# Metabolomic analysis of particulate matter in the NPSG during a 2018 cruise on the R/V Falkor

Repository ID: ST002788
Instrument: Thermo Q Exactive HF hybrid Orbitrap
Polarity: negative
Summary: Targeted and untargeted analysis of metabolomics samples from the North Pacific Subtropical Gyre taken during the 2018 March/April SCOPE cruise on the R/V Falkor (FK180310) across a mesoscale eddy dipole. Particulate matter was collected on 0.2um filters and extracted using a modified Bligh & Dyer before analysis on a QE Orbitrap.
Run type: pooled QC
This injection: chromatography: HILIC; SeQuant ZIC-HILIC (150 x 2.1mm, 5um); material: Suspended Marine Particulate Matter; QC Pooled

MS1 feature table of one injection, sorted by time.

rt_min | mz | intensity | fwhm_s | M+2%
9.25 | 444.656 | 4.9e4 | 11 | -
9.25 | 385.481 | 4.8e4 | 10 | -
9.25 | 542.495 | 4.4e4 | 22 | -
9.25 | 729.338 | 4.2e4 | 8 | -
9.25 | 426.323 | 3.8e4 | 8 | -
9.25 | 606.328 | 3.8e4 | 13 | -
9.26 | 144.969 | 4.4e5 | 20 | -
9.26 | 125.945 | 2.9e5 | 21 | -
9.26 | 123.948 | 2.7e5 | 21 | -
9.26 | 836.010 | 2.7e5 | 12 | -
9.26 | 328.484 | 2.1e5 | 19 | -
9.26 | 838.672 | 1.9e5 | 11 | -
9.26 | 208.934 | 1.4e5 | 6 | -
9.26 | 461.991 | 1.2e5 | 14 | -
9.26 | 498.325 | 1.2e5 | 11 | -
9.26 | 692.671 | 1.1e5 | 8 | -
9.26 | 783.007 | 1.0e5 | 14 | -
9.26 | 677.666 | 8.4e4 | 10 | -
9.26 | 598.493 | 7.9e4 | 21 | -
9.26 | 110.916 | 7.2e4 | 16 | -
9.26 | 697.996 | 6.9e4 | 9 | -
9.26 | 782.008 | 6.2e4 | 12 | -
9.26 | 332.479 | 6.1e4 | 13 | -
9.26 | 302.981 | 6.1e4 | 15 | -
9.26 | 519.988 | 6.1e4 | 6 | -
9.26 | 605.663 | 5.6e4 | 7 | -
9.26 | 178.949 | 5.4e4 | 19 | -
9.26 | 410.985 | 5.2e4 | 14 | -
9.26 | 130.956 | 5.2e4 | 15 | -
9.26 | 381.488 | 5.1e4 | 17 | -
9.26 | 481.323 | 4.6e4 | 7 | -
9.26 | 604.997 | 4.2e4 | 10 | -
9.26 | 550.663 | 3.8e4 | 7 | -
9.26 | 698.661 | 3.7e4 | 10 | -
9.26 | 606.995 | 3.7e4 | 12 | -
9.26 | 620.002 | 2.6e4 | 8 | -
9.28 | 356.983 | 2.1e5 | 20 | -
9.28 | 301.983 | 2.0e5 | 16 | -
9.28 | 460.993 | 1.3e5 | 14 | -
9.28 | 623.997 | 1.3e5 | 15 | -
